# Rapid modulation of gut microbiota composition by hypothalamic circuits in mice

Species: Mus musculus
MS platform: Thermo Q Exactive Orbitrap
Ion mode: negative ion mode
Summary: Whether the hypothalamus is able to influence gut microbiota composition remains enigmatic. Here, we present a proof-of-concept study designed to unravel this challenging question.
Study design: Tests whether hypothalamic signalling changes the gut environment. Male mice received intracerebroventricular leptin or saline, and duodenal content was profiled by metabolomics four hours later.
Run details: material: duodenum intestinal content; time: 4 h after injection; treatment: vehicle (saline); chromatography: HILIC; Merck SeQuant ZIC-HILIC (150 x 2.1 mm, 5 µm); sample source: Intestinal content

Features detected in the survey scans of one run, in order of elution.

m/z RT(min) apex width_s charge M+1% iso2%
215.003 7.16 1.3e5 16 - - -
171.079 7.16 1.2e5 23 - - -
340.224 7.16 1.1e5 16 - - -
250.003 7.16 8.6e4 36 - - -
257.078 7.16 7.5e4 16 - - -
194.083 7.16 5.7e4 32 - - -
135.972 7.21 8.0e5 58 - - -
149.046 7.21 7.5e5 58 - - -
305.012 7.21 7.4e5 23 - - -
168.015 7.21 4.0e5 10 - - -
284.025 7.21 2.4e5 16 - - -
723.479 7.21 2.1e5 19 2 100 -
124.956 7.21 1.9e5 65 - - -
263.041 7.21 1.9e5 19 - - -
113.990 7.21 1.8e5 71 - - -
279.036 7.21 1.5e5 13 - - -
409.236 7.21 1.5e5 29 - - -
274.002 7.21 1.4e5 23 - - -
129.057 7.21 1.4e5 94 - - -
137.037 7.21 9.2e4 32 - - -
138.032 7.21 7.9e4 36 - - -
322.957 7.21 6.7e4 32 - - -
79.956 7.21 6.5e4 29 - - -
92.011 7.21 6.3e4 23 - - -
122.977 7.21 5.6e4 36 - - -
150.993 7.21 5.6e4 39 - - -
435.252 7.21 5.5e4 29 - - -
338.055 7.21 5.0e4 16 - - -
137.968 7.21 4.9e4 32 - - -
224.763 7.27 8.5e5 10 - - -
328.224 7.27 5.7e5 13 - - -
220.767 7.27 4.3e5 13 - - -
182.982 7.27 2.3e5 55 - - -
429.083 7.27 2.0e5 13 - - -
541.264 7.27 9.5e4 19 - - -
118.905 7.27 8.9e4 36 - - -
144.993 7.27 8.8e4 36 - - -
127.016 7.27 7.6e4 65 - - -
78.916 7.27 6.9e4 13 - - -
118.017 7.27 4.9e4 29 - - -
182.047 7.27 4.3e4 36 - - -
73.971 7.27 4.2e4 13 - - -
156.068 7.27 4.0e4 23 - - -
254.933 7.32 8.2e5 13 - - -
252.935 7.32 7.6e5 13 - - -
142.993 7.32 7.3e5 13 - - -
263.140 7.32 4.8e5 13 - - -
187.039 7.32 3.4e5 10 - - -
91.027 7.32 2.7e5 52 - - -
302.007 7.32 2.6e5 10 - - -
810.531 7.32 2.6e5 13 - - -
300.009 7.32 2.4e5 10 - - -
287.611 7.32 2.2e5 13 - - -
214.058 7.32 2.1e5 16 - - -
308.077 7.32 2.1e5 16 - - -
221.002 7.32 8.5e4 36 - - -
164.048 7.32 7.4e4 36 - - -
354.921 7.32 5.8e4 36 - - -
86.000 7.38 7.5e5 65 - - -
331.034 7.38 3.3e5 19 - - -
305.047 7.38 3.1e5 16 - - -
133.010 7.38 2.2e5 32 - - -
133.021 7.38 1.9e5 23 - - -
159.067 7.38 1.0e5 39 - - -
165.043 7.38 9.6e4 68 - - -
156.006 7.38 6.1e4 32 - - -
144.925 7.38 5.7e4 39 - - -
68.994 7.38 5.6e4 39 - - -
182.924 7.38 4.1e4 23 - - -
311.168 7.38 4.0e4 26 - - -
295.031 7.38 3.6e4 29 - - -
160.045 7.43 7.6e5 26 - - -
786.532 7.43 5.5e5 16 1 44 15
258.992 7.43 4.9e5 13 - - -
222.027 7.43 4.6e5 10 - - -
147.031 7.43 4.0e5 55 - - -
139.008 7.43 3.1e5 10 - - -
103.005 7.43 2.8e5 26 - - -
210.045 7.43 2.7e5 13 - - -
401.291 7.43 2.7e5 13 - - -
375.275 7.43 2.6e5 16 - - -
327.233 7.43 2.5e5 16 - - -
152.988 7.43 2.5e5 13 - - -
172.026 7.43 2.3e5 42 - - -
297.244 7.43 2.2e5 10 - - -
90.982 7.43 2.2e5 29 - - -
313.238 7.43 2.1e5 13 - - -
146.047 7.43 1.7e5 36 - - -
343.067 7.43 1.7e5 13 - - -
193.036 7.43 1.6e5 42 - - -
158.083 7.43 1.5e5 39 - - -
190.055 7.43 1.4e5 29 - - -
150.036 7.43 1.4e5 52 - - -
187.098 7.43 1.2e5 29 - - -
116.037 7.43 1.2e5 42 - - -
218.104 7.43 1.2e5 20 - - -
178.978 7.43 1.1e5 39 - - -
218.966 7.43 1.1e5 39 - - -
303.083 7.43 1.1e5 52 - - -
121.031 7.43 9.4e4 58 - - -
758.499 7.43 9.2e4 13 - - -
142.052 7.43 9.1e4 84 - - -
177.041 7.43 9.1e4 36 - - -
131.073 7.43 8.0e4 55 - - -
147.067 7.43 7.7e4 20 - - -
165.057 7.43 7.6e4 29 - - -
138.972 7.43 5.6e4 29 - - -
255.012 7.43 5.3e4 23 - - -
91.017 7.43 4.9e4 20 - - -
116.987 7.43 4.5e4 13 - - -
114.021 7.43 4.0e4 26 - - -
206.014 7.43 3.9e4 13 - - -
162.024 7.43 3.6e4 23 - - -
205.036 7.48 7.9e5 26 1 6 -
128.934 7.48 7.8e5 45 - - -
68.996 7.48 7.5e5 32 - - -
283.078 7.48 6.4e5 13 - - -
71.014 7.48 5.5e5 23 - - -
130.052 7.48 5.3e5 19 - - -
119.036 7.48 4.0e5 26 - - -
256.059 7.48 3.2e5 13 - - -
154.016 7.48 2.9e5 42 - - -
210.984 7.48 2.8e5 62 - - -
163.026 7.48 2.7e5 23 - - -
91.028 7.48 2.6e5 42 - - -
172.099 7.48 2.5e5 29 - - -
133.021 7.48 1.9e5 39 - - -
83.026 7.48 1.9e5 42 - - -
145.052 7.48 1.7e5 26 - - -
215.992 7.48 1.3e5 16 - - -
197.013 7.48 1.2e5 39 - - -
160.063 7.48 1.1e5 42 - - -
133.052 7.48 1.0e5 23 - - -
128.019 7.48 8.8e4 36 - - -
121.006 7.48 7.8e4 39 - - -
164.052 7.48 7.8e4 32 - - -
124.016 7.48 7.7e4 48 - - -
100.005 7.48 7.6e4 36 - - -
188.057 7.48 7.3e4 16 - - -
122.026 7.48 7.0e4 48 - - -
136.053 7.48 6.7e4 32 - - -
63.993 7.48 6.3e4 26 - - -
165.031 7.48 5.9e4 36 - - -
174.042 7.48 5.7e4 32 - - -
188.094 7.48 5.7e4 13 - - -
173.083 7.48 5.4e4 36 - - -
124.042 7.48 4.6e4 45 - - -
131.036 7.54 4.0e5 36 - - -
325.108 7.54 3.2e5 10 - - -
254.021 7.54 2.5e5 36 - - -
161.010 7.54 2.0e5 29 - - -
251.041 7.54 1.3e5 32 - - -
208.992 7.54 1.1e5 13 - - -
72.993 7.54 9.4e4 55 - - -
187.943 7.54 8.3e4 39 - - -
144.068 7.54 6.9e4 36 - - -
192.067 7.54 6.4e4 26 - - -
126.906 7.54 6.1e4 16 - - -
143.036 7.54 6.0e4 13 - - -
90.987 7.54 4.3e4 68 - - -
225.008 7.59 5.5e5 10 1 9 19
434.022 7.59 2.8e5 16 - - -
169.052 7.59 2.5e5 62 - - -
255.233 7.59 2.1e5 26 - - -
301.238 7.59 1.8e5 29 - - -
416.995 7.59 1.7e5 16 - - -
134.001 7.59 9.4e4 52 - - -
237.009 7.59 8.5e4 39 - - -
138.021 7.59 8.1e4 58 - - -
137.026 7.59 7.1e4 36 - - -
84.944 7.59 5.4e4 36 - - -
88.989 7.59 4.8e4 20 - - -
134.866 7.65 7.6e5 36 - - -
71.014 7.65 5.8e5 13 - - -
325.238 7.65 5.0e5 36 1 28 -
281.248 7.65 4.5e5 29 1 21 -
136.864 7.65 3.5e5 36 - - -
620.294 7.65 3.5e5 20 - - -
340.224 7.65 1.5e5 13 - - -
196.055 7.65 1.4e5 49 - - -
277.217 7.65 1.4e5 29 - - -
130.931 7.65 1.3e5 62 - - -
328.035 7.65 1.1e5 23 - - -
283.264 7.65 1.0e5 42 - - -
96.961 7.65 8.9e4 65 - - -
118.006 7.65 7.1e4 62 - - -
128.984 7.65 4.7e4 36 - - -
595.289 7.70 7.7e5 10 - - -
498.289 7.70 4.6e5 13 1 36 -
241.980 7.70 4.5e5 23 - - -
192.035 7.70 3.3e5 26 - - -
303.233 7.70 3.0e5 39 1 30 -
290.119 7.70 2.2e5 16 - - -
327.254 7.70 2.0e5 39 - - -
239.078 7.70 9.6e4 52 - - -
723.478 7.70 8.8e4 26 - - -
295.228 7.70 7.5e4 59 - - -
660.343 7.76 5.3e5 10 - - -
506.324 7.76 2.8e5 16 - - -
674.325 7.76 1.0e5 23 - - -
309.280 7.76 8.5e4 36 - - -
175.074 7.76 7.1e4 29 - - -
423.275 7.76 6.8e4 26 - - -
467.301 7.76 6.4e4 88 - - -
174.018 7.81 8.0e5 13 - - -
87.009 7.81 7.6e5 23 - - -
302.968 7.81 6.9e5 16 - - -
690.319 7.81 5.8e5 13 1 48 -
304.965 7.81 3.6e5 16 - - -
113.026 7.81 3.5e5 42 - - -
245.984 7.81 2.5e5 19 - - -
349.041 7.81 2.5e5 13 - - -
273.020 7.81 2.3e5 26 - - -
338.926 7.81 2.2e5 16 - - -
336.929 7.81 1.9e5 13 - - -
321.046 7.81 1.9e5 16 - - -
276.036 7.81 1.7e5 19 - - -
127.005 7.81 1.3e5 23 - - -
138.861 7.81 1.0e5 29 - - -
102.021 7.81 9.8e4 26 - - -
274.949 7.81 7.8e4 13 - - -
82.946 7.81 5.9e4 65 - - -
91.002 7.86 8.7e5 29 - - -
71.014 7.86 6.0e5 16 - - -
184.959 7.86 6.0e5 13 - - -
204.125 7.86 4.1e5 19 - - -
135.033 7.86 3.6e5 29 - - -
227.141 7.86 3.3e5 19 - - -
91.028 7.86 1.7e5 36 - - -
311.062 7.86 1.6e5 16 - - -
90.993 7.86 1.4e5 26 - - -
183.005 7.86 1.1e5 58 - - -
113.001 7.86 9.7e4 58 - - -
163.041 7.86 6.5e4 46 - - -
399.261 7.92 2.8e5 13 - - -
66.010 7.92 2.6e5 62 - - -
152.997 7.92 2.0e5 72 - - -
133.021 7.92 1.4e5 19 - - -
94.005 7.92 6.3e4 29 - - -
314.208 7.97 7.7e5 19 - - -
231.932 7.97 6.9e5 13 - - -
68.996 7.97 6.8e5 26 - - -
135.031 7.97 5.9e5 16 - - -
261.128 7.97 4.2e5 13 - - -
190.929 7.97 3.7e5 23 - - -
207.052 7.97 3.7e5 62 - - -
326.208 7.97 3.1e5 20 - - -
215.033 7.97 2.5e5 16 - - -
140.987 7.97 2.5e5 20 - - -
96.010 7.97 1.3e5 58 - - -
146.940 7.97 1.2e5 49 - - -
137.037 7.97 8.2e4 13 - - -
313.238 7.97 5.9e4 26 - - -
139.005 7.97 5.7e4 65 - - -
126.021 7.97 5.1e4 16 - - -
153.032 7.97 4.7e4 13 - - -
385.223 7.97 3.3e4 16 - - -
162.024 7.97 2.7e4 20 - - -
91.009 8.02 4.5e5 16 - - -
220.083 8.02 3.6e5 23 - - -
91.011 8.02 1.9e5 39 - - -
443.287 8.02 8.1e4 16 - - -
178.978 8.02 5.9e4 16 - - -
431.231 8.02 5.4e4 23 - - -
137.026 8.02 5.1e4 13 - - -
125.026 8.02 3.6e4 13 - - -
850.564 8.08 7.3e5 10 - - -
126.988 8.08 6.8e5 13 - - -
852.578 8.08 5.5e5 10 - - -
155.011 8.08 4.9e5 13 - - -
471.282 8.08 1.3e5 17 - - -
91.019 8.08 6.9e4 23 - - -
164.052 8.08 3.7e4 36 - - -
854.595 8.13 9.4e5 13 1 44 14
411.261 8.13 2.5e5 10 - - -
150.024 8.13 1.1e5 13 - - -
61.988 8.19 6.6e5 26 - - -
247.112 8.19 3.5e5 10 - - -
316.633 8.19 8.2e4 13 - - -
456.282 8.25 5.0e5 13 1 27 -
358.198 8.25 4.0e5 17 - - -
385.246 8.25 2.4e5 20 1 18 -
800.547 8.25 2.2e5 10 - - -
346.199 8.25 1.0e5 17 - - -
496.314 8.25 8.7e4 13 - - -
514.324 8.25 8.4e4 13 - - -
470.298 8.25 6.2e4 27 - - -
228.099 8.25 6.2e4 13 - - -
397.246 8.30 9.0e5 13 1 20 -
179.057 8.30 8.2e5 17 - - -
225.062 8.30 7.8e5 17 - - -
344.219 8.30 6.8e5 17 1 16 -
441.272 8.30 3.1e5 13 1 20 -
372.214 8.30 2.9e5 13 - - -
313.177 8.30 2.5e5 10 - - -
429.272 8.30 1.6e5 17 - - -
406.199 8.30 1.3e5 13 - - -
89.176 8.30 1.3e5 13 - - -
378.204 8.30 1.0e5 10 - - -
120.014 8.30 8.1e4 17 - - -
429.218 8.30 6.8e4 17 - - -
816.578 8.30 5.0e4 16 - - -
332.165 8.36 2.0e5 19 - - -
213.125 8.41 4.3e5 13 - - -
334.177 8.41 2.6e5 16 - - -
194.094 8.41 9.3e4 16 - - -
776.548 8.41 6.3e4 13 - - -
184.075 8.46 4.6e5 16 - - -
492.313 8.46 3.7e5 10 - - -
144.104 8.46 2.2e5 16 - - -
186.072 8.46 1.5e5 19 - - -
455.247 8.46 1.1e5 10 - - -
546.321 8.46 6.2e4 13 - - -
237.026 8.52 8.9e5 9 - - -
119.036 8.52 7.4e5 13 - - -
220.083 8.52 7.1e5 9 - - -
592.225 8.52 5.7e5 13 1 31 -
427.256 8.52 5.3e5 19 1 21 -
261.124 8.52 4.7e5 16 - - -
255.072 8.52 4.4e5 13 - - -
149.047 8.52 4.2e5 35 - - -
137.106 8.52 3.9e5 9 - - -
101.025 8.52 3.3e5 16 - - -
238.130 8.52 3.1e5 9 - - -
188.094 8.52 2.9e5 16 - - -
276.018 8.52 2.7e5 9 - - -
112.989 8.52 2.3e5 22 - - -
440.251 8.52 2.3e5 13 - - -
778.563 8.52 2.0e5 13 1 37 -
500.309 8.52 2.0e5 13 - - -
211.094 8.52 1.9e5 13 - - -
113.026 8.52 1.9e5 22 - - -
85.030 8.52 1.7e5 16 - - -
120.014 8.52 1.6e5 16 - - -
312.193 8.52 1.6e5 9 - - -
461.240 8.52 1.4e5 16 - - -
90.993 8.52 8.7e4 39 - - -
137.037 8.52 7.1e4 22 - - -
143.036 8.52 6.5e4 49 - - -
117.057 8.52 5.3e4 35 - - -
227.141 8.57 9.6e5 16 1 10 -
415.256 8.57 6.1e5 13 1 24 -
99.010 8.57 5.3e5 13 - - -
383.230 8.57 5.1e5 13 1 20 -
429.236 8.57 4.8e5 13 - - -
140.987 8.57 4.4e5 22 - - -
362.175 8.57 3.5e5 16 - - -
415.220 8.57 3.3e5 10 - - -
145.015 8.57 2.9e5 51 - - -
191.021 8.57 2.9e5 26 - - -
454.267 8.57 2.6e5 10 - - -
111.010 8.57 2.6e5 13 - - -
512.269 8.57 2.6e5 22 - - -
412.220 8.57 2.5e5 9 - - -
486.293 8.57 1.9e5 16 - - -
530.319 8.57 1.9e5 13 - - -
112.053 8.57 1.9e5 19 - - -
442.267 8.57 1.8e5 22 - - -
182.997 8.57 1.6e5 48 - - -
403.202 8.57 1.4e5 13 - - -
571.347 8.57 1.4e5 13 - - -
456.283 8.57 1.3e5 16 - - -
557.331 8.57 1.3e5 10 - - -
475.221 8.57 1.1e5 13 - - -
124.993 8.57 9.7e4 13 - - -
405.214 8.57 8.2e4 19 - - -
528.238 8.57 7.7e4 13 - - -
447.227 8.57 7.7e4 26 - - -
239.078 8.57 7.1e4 29 - - -
72.993 8.57 7.0e4 48 - - -
313.238 8.57 6.7e4 58 - - -
144.993 8.57 5.9e4 29 - - -
122.026 8.57 5.6e4 48 - - -
90.990 8.57 5.6e4 52 - - -
138.032 8.57 5.1e4 26 - - -
121.006 8.57 5.0e4 26 - - -
139.005 8.57 4.6e4 13 - - -
112.025 8.57 4.1e4 22 - - -
162.984 8.57 3.9e4 29 - - -
91.023 8.57 3.4e4 39 - - -
283.078 8.62 9.7e5 19 - - -
86.000 8.62 4.1e5 52 - - -
71.014 8.62 3.7e5 55 - - -
482.298 8.62 3.5e5 19 - - -
190.929 8.62 2.8e5 16 - - -
289.069 8.62 2.6e5 13 - - -
147.031 8.62 2.4e5 48 - - -
135.972 8.62 2.3e5 16 - - -
82.955 8.62 1.9e5 16 - - -
502.267 8.62 1.8e5 13 - - -
229.006 8.62 1.2e5 39 - - -
161.010 8.62 9.6e4 45 - - -
96.010 8.62 9.1e4 36 - - -
121.031 8.62 8.9e4 32 - - -
138.021 8.62 8.4e4 39 - - -
124.956 8.62 8.4e4 13 - - -
197.013 8.62 8.0e4 45 - - -
92.975 8.62 7.6e4 58 - - -
343.163 8.62 6.5e4 22 - - -
116.008 8.62 6.3e4 45 - - -
